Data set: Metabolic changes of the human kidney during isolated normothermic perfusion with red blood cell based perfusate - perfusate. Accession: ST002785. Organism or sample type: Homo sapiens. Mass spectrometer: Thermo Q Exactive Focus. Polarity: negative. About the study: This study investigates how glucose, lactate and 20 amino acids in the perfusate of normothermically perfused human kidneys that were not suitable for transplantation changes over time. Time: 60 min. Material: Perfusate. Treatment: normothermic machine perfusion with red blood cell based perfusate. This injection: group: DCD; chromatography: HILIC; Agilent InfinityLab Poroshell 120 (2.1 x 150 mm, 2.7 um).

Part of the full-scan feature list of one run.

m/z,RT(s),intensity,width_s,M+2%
600.137,663,9.5e4,6,-
671.161,663,8.7e4,7,-
663.058,663,6.1e4,7,-
471.150,663,3.5e4,4,-
174.937,664,2.0e5,11,-
201.025,664,1.5e5,11,-
677.038,664,1.2e5,7,-
335.034,664,1.0e5,7,-
157.025,664,9.2e4,7,-
678.037,664,8.4e4,8,-
338.016,664,6.8e4,8,-
187.061,664,5.2e4,28,-
627.111,664,4.1e4,5,-
601.138,664,3.4e4,9,-
299.565,664,9.0e4,7,-
291.213,664,4.9e4,3,-
446.965,665,4.5e4,6,-
98.956,665,1.5e5,10,-
411.019,665,1.1e5,6,-
679.035,665,5.5e4,8,-
290.947,665,5.2e4,4,-
282.961,665,3.7e4,11,-
88.040,666,1.6e5,9,-
321.041,666,1.4e5,9,-
444.970,666,1.1e5,8,-
194.927,666,6.7e4,6,-
649.192,666,6.0e4,10,-
178.963,666,3.5e4,10,-
216.070,666,1.0e5,11,-
92.034,666,1.8e5,146,-
328.870,666,5.4e4,3,-
486.060,666,3.7e4,3,-
643.088,667,1.3e5,9,-
487.128,667,1.0e5,10,-
384.045,667,2.3e5,9,-
147.030,667,2.0e5,13,-
476.083,667,8.5e4,7,-
583.173,667,5.5e4,10,-
393.012,667,3.8e4,10,-
159.066,667,1.1e5,15,-
